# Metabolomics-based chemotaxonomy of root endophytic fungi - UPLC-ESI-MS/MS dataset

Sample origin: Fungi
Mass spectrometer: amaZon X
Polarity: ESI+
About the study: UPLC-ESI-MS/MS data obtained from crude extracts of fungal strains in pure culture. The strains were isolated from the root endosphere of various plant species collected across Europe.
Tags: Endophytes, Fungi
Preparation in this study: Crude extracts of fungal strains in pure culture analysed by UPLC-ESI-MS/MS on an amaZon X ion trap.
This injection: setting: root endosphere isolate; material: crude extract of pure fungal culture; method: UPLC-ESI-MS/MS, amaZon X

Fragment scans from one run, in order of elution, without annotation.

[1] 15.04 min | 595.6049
strong (>30%): 313.1853 255.1051
medium (5-30%): 271.1286 314.1608

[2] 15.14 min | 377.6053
strong (>30%): 293.2119 251.1597 253.1843
medium (5-30%): 307.2079 294.1558 157.1219 159.1347 197.1461 171.1455 283.2787 252.1860 211.1283 213.1429 237.2200 185.1065 223.1366 195.1342 249.1453 225.1214 335.2271 183.1307 297.2153 155.1317 227.1817 209.1627 279.2103 199.1300 265.2150

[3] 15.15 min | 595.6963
strong (>30%): 313.1523
medium (5-30%): 255.1261 271.1100 314.1599
weak (<5%): 256.1329

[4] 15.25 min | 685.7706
strong (>30%): 321.2958 577.1785 300.1128 619.2097 515.1467 651.4716 675.9592 641.0222 607.3030 515.3755 683.2457 611.0540 265.1156 569.3967 518.1783
medium (5-30%): 639.5455 639.2725 667.9600 429.2091 666.2302 641.3427 357.4351 581.6157 668.3226 605.6189 605.2100 230.1522 434.3344

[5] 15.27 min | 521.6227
strong (>30%): 461.3453 239.0980
medium (5-30%): 462.4109 463.3920 502.4572
weak (<5%): 277.2269 240.1371 503.6116

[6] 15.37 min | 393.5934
strong (>30%): 268.1456 269.1487
medium (5-30%): 267.1896 335.2688 199.1179 211.1557 251.1771 270.1520 309.2284
weak (<5%): 227.1870

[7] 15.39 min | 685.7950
strong (>30%): 331.2092 666.1473 558.2410 669.4910
medium (5-30%): 341.1469 651.3970 411.1776 407.2408 611.2429 615.4612 454.2106 196.1154 683.3733 268.0842 569.4590 605.8956 511.2409 515.3329 572.4578 607.2706 405.1139 445.1464 517.5175

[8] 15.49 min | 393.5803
strong (>30%): 268.1576 269.1460
medium (5-30%): 267.1235 335.2425 251.1903 199.0872 309.1960 211.1267 171.1340
weak (<5%): 375.2795 241.1535

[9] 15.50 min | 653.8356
strong (>30%): 371.2182 313.1493
medium (5-30%): 329.1665 372.1938 271.1077
weak (<5%): 314.1642 480.3358

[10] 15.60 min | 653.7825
strong (>30%): 371.2126 313.1663
medium (5-30%): 329.1660 372.2032 271.1238 314.2054 330.1748

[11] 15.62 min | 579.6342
strong (>30%): 519.3750 297.1400 520.3630
medium (5-30%): 521.3911 461.3475 298.1633 237.1335 560.4794 239.0635

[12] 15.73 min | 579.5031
strong (>30%): 519.4027 297.0981 520.3999
medium (5-30%): 547.4698 577.3215 265.2136 560.4862 467.3467 561.3865 575.4381 239.1420 461.3603 547.1373 562.3652 237.2035 535.3454 559.2335 557.2115 577.5571 563.2468 295.1979 533.2954 548.0471 405.2270 521.4060 570.6793 255.1198
weak (<5%): 491.2416

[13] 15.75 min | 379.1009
strong (>30%): 293.1803 159.0723 251.1308 294.1765 253.1585
medium (5-30%): 171.1134 307.2037 151.1050 197.1515 211.1552 157.1246 283.2579 195.0608 297.1866 335.1670 173.0802 199.0730 269.1935 295.1375 223.1983 185.1460 183.1509 133.0979 237.1077 252.1372 231.1741 213.0816 160.0226

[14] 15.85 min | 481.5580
strong (>30%): 355.1852
medium (5-30%): 356.1982 325.2096 326.1878

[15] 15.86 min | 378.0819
strong (>30%): 253.1643 293.1700 309.2136 159.1305 171.1413 251.1534 157.0847 295.1898 294.2231
medium (5-30%): 199.1368 197.1192 211.1517 252.1653 185.1259 307.1689 239.1692 283.2224 281.1736 183.1115 227.1416 297.2240 269.1617 267.1100 213.1599 201.1526 145.0734 335.2392 143.1010

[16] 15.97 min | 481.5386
strong (>30%): 355.1717
medium (5-30%): 356.2051 325.1418 283.1013 453.3080 326.1910
weak (<5%): 465.3134

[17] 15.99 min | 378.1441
strong (>30%): 293.1859 159.0737 171.1269 295.1723 253.1214 251.1301 309.2032 294.1384
medium (5-30%): 157.0885 185.1566 283.1869 197.0291 213.1472 145.1133 183.1359 307.1415 297.2542 237.0976 195.1441 281.1702 160.1544 211.1121 199.1740 279.1790 252.1910 210.0901 308.2859 292.2400

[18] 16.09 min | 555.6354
strong (>30%): 519.3993
medium (5-30%): 520.3887 461.3334 521.3356
weak (<5%): 462.3142 273.1362

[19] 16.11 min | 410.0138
strong (>30%): 283.1577 190.0395 134.1270 162.0869
medium (5-30%): 284.1474 322.2381 337.2447 288.9815 336.1844 391.3153 393.2380 323.2543 191.1023 148.1538
weak (<5%): 408.2711 363.2130 135.1447

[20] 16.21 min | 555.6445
strong (>30%): 519.3992
medium (5-30%): 520.3462 461.3327 462.3769
weak (<5%): 521.3829 273.1005

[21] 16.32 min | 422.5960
strong (>30%): 336.2646 337.2586 134.1116
medium (5-30%): 260.2370 296.2745 338.2421 148.1328 322.2523 274.2034 195.0849 350.2429 135.0806 351.2896 180.0581 196.1142 194.0545 294.2285
weak (<5%): 288.2798 238.0957 252.1524 297.1544 420.3022

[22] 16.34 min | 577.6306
strong (>30%): 535.3510 295.1595
medium (5-30%): 253.1304 536.2729 237.1547 536.4911 537.4364 558.5018 557.1726
weak (<5%): 296.1412

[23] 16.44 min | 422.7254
strong (>30%): 336.2512 134.1093 337.2388
medium (5-30%): 296.1687 148.0698 338.2308 322.2421 350.2805 195.0729 274.2195 135.1540
weak (<5%): 323.2994 260.1810 194.0099 351.3040 211.0861

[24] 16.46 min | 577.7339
strong (>30%): 535.3508 295.1610 575.3743 536.3856
medium (5-30%): 253.1295 537.3946 237.0924 559.3062 319.2874 313.2914 296.1141 531.2281 513.3093 321.9297 393.2687 357.2310 354.9890 394.1033 265.2462 569.3658 393.1161 501.3916 254.1494 449.2064
weak (<5%): 463.2082 325.2370 542.8655 167.1422

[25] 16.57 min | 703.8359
strong (>30%): 569.4020 591.2977 364.2077 577.2582 419.1557 686.3972 666.4799 467.5530 694.4333 350.1360 687.3578 313.1011
medium (5-30%): 382.2334 365.2243 532.3142 681.4588 323.2684 477.1396 250.9595 420.0880 685.3073 458.2555 422.3729 606.5123 479.1449 393.3526 620.4282 551.3671

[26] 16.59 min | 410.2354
strong (>30%): 283.1422 190.0521 162.0834
medium (5-30%): 288.9880 284.1725 363.2172 391.2373 191.0363 134.1443 195.0986 311.2153
weak (<5%): 163.0785

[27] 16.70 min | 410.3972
strong (>30%): 283.1540 190.0427 162.1102
medium (5-30%): 289.0520 284.1724 134.1251 191.0790 363.2990
weak (<5%): 163.1014

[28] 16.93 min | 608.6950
strong (>30%): 354.3687 355.0151 547.5387
medium (5-30%): 463.4167 306.0244 498.3034 540.6792 568.5552 495.3346 327.1470 588.4355 533.2093 298.8657 430.2718 549.4196 300.2648 517.0970 589.3508 282.3034 592.5915 577.3344 449.2245 579.3395 575.4280 283.1158 568.1778 581.4612 269.0123

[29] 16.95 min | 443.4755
strong (>30%): 261.0811 425.2111 315.1772
medium (5-30%): 337.2348 262.0848 392.2405 373.6616 424.3507 350.2455 397.2603 329.2011 427.2768 425.4082 399.1189 399.3042 407.1360 306.0735 387.1789 287.1886 385.1750 386.3623 314.2387 421.3051 219.0400 407.3258 365.2097 369.2766 403.1046

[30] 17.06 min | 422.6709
strong (>30%): 336.2348 337.2695
medium (5-30%): 148.1090 350.2498 322.2555 351.2691 195.0876
weak (<5%): 134.0675 162.1076

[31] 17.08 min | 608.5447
strong (>30%): 354.3805 354.9954
medium (5-30%): 589.3661 590.3362 268.9381 606.3681 345.2515 591.3293 573.4265 327.1135 571.5170 495.1726 564.3190 565.1841 592.3870 287.2461 320.3610 300.2559 547.2618 483.3968 551.3459 549.5072 467.2406 592.7018 516.2654 492.2939 538.3969 352.2078

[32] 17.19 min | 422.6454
strong (>30%): 336.2489 337.2288
medium (5-30%): 195.1017 322.2609 377.2299 148.0899 350.2392 351.2695 134.0905 296.2306 375.0807 162.1737 376.9307
weak (<5%): 120.0250 196.1030

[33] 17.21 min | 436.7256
strong (>30%): 350.2617 336.2701 351.2647 134.1064
medium (5-30%): 337.2412 148.1162 364.2967 352.2527 195.1091 365.2378 310.2566 322.1928
weak (<5%): 338.2499

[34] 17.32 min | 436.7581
strong (>30%): 350.2843 336.2492 134.1401 351.3333 337.2845
medium (5-30%): 148.1281 364.2864 322.2491 296.1987 352.2606 365.2599 195.1305 391.3108
weak (<5%): 323.2673 310.2278 239.1212

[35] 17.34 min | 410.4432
strong (>30%): 283.1514 190.0321
medium (5-30%): 162.0774 289.0336 284.1832 134.1318 191.0575 163.1147

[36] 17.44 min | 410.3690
strong (>30%): 283.1382 190.0695 162.1016
medium (5-30%): 289.0693 284.1513 134.1227 191.0774 363.2207

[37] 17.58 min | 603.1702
strong (>30%): 265.2020 527.4357 321.3466 561.2827 247.1489 571.3814 545.5010 583.2391
medium (5-30%): 529.5741 319.2924 503.2348 266.2954 490.2604 263.2097 395.0847 429.0533 585.4689 532.0542 454.7413 560.7416 505.2404 390.3825 579.4921 584.4755 559.5841 509.4050 477.2815 557.4694

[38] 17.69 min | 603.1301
strong (>30%): 265.1757 557.3203 558.3625 584.3961 592.2264 543.4000 511.6160 580.0426 561.3890 581.0992 517.2408 593.5151 545.5166 578.2751 585.9285 556.8344 453.1288 323.1170 593.9684 319.3199 598.7423 472.1475 569.9912 588.4601 579.3456 339.1439 583.5962 567.3329

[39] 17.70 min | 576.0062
strong (>30%): 326.1710 461.3085 251.1226 265.2344 239.0787 337.1509
medium (5-30%): 501.4601 554.6747 393.2254 556.5822 553.9672 544.6766 558.2441 211.0980 183.2348 535.2852 339.0409 547.2094 536.3348 559.3641 551.3531 327.2171 552.9298 532.1948 440.0562 340.2170 221.0514 177.1337

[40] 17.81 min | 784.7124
strong (>30%): 502.1256 723.4268 761.3600 664.8035 722.5250 598.3201 522.2892 575.5850 678.5055 599.6169 760.5626 650.3656 601.5897 609.3358 604.5214 755.0793 773.5811 765.5175 429.2760 771.5843 689.9282 772.6184 766.7850 503.3128 763.9299 505.4876 763.4355 504.3531

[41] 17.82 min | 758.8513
strong (>30%): 738.6023 717.4233 713.3719 502.2655 588.1198 755.5668 597.9303 743.6161 754.4517 749.0038 677.3472 734.9108 696.2405 712.1612 709.7608 415.0531 732.2906 753.4104 576.4923 666.4280
medium (5-30%): 553.6471 482.4560 756.7218 600.9908 291.1782 575.5133 755.2259 664.5748

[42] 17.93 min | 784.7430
strong (>30%): 776.8709 779.4871 722.3954 762.7045 721.5522 597.4154 598.3833 699.5146 766.1470 763.7754 749.3356 502.2758 763.3640 723.4190 357.0542 782.5609 337.0835 719.3203 778.7400 622.3012 739.1874 605.5333 520.1431 743.1315 724.0532 768.0847 599.4503 766.3633

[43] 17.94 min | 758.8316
strong (>30%): 738.5709 601.4485 754.4200 502.3419 664.2961 576.4635 496.2727 737.5001
medium (5-30%): 740.5717 716.4218 665.6157 756.6211 741.4041 714.2633 695.4174 602.4561 588.1809 755.4431 736.4783 739.6613 611.5140 710.2701 736.9135 739.2214 698.5219 714.8979 739.4703 713.1974

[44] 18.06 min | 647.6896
strong (>30%): 441.2752 591.3220 385.1853
medium (5-30%): 442.2456 329.1457 347.1377 592.2758 235.0346 291.0852 629.2952 628.4914 367.1645 626.4575
weak (<5%): 603.2990 273.0777 423.2387 605.4972 602.5657 292.0551 386.1407 628.9941

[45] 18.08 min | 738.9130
strong (>30%): 456.3407 482.3798 474.4045
medium (5-30%): 457.3807 236.1263 483.3053 500.3951 475.4260 538.4554 558.4574 556.5844
weak (<5%): 501.3498 458.3647

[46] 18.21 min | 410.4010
strong (>30%): 283.1660 190.0522 162.1301
medium (5-30%): 289.0488 284.1373 191.0640 134.1113
weak (<5%): 391.3841 290.0799 392.3330 379.2005

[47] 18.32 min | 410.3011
strong (>30%): 283.1389 190.0755 162.0852
medium (5-30%): 284.1207 289.0552 191.1233 134.1264 287.1336 391.2627

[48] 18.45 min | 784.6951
strong (>30%): 593.8750 684.6190 685.4492 738.6225 737.6326 568.0217
medium (5-30%): 767.4772 738.2114 766.4542 752.3756 707.2169 511.1827 709.9445 688.8987 765.7615 718.9905 758.0328 724.5089 752.0663 685.0408 683.4908 725.5801 723.0338 759.8817 760.3344 695.6185 746.3376 723.8096

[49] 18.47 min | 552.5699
strong (>30%): 361.9022
medium (5-30%): 362.9127 492.2073 490.5470 523.4753 359.8973 455.2155 523.0312 491.7428 495.2917 491.3649 494.4773 493.0718 490.9361 522.6520 494.1536 493.6518 493.3938 492.5772 489.6677 491.1452 453.2269 507.1464 523.7765 473.2876 495.9107 471.6840 521.1436

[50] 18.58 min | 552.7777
strong (>30%): 361.8804
medium (5-30%): 362.9121 492.4076 491.1697 523.4510 359.8494 492.0651 491.5508 493.2393 490.8866 455.2398 493.9678 492.8402 489.1988 474.1383 522.7792 473.3081 475.3198 473.7886 489.9835 476.2247 522.3877 497.1240 512.0552 495.4622 494.2733 523.7485 452.0796

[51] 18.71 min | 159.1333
strong (>30%): 149.9471 141.9362 114.9575
medium (5-30%): 147.9594 139.9760 128.9721 117.9580
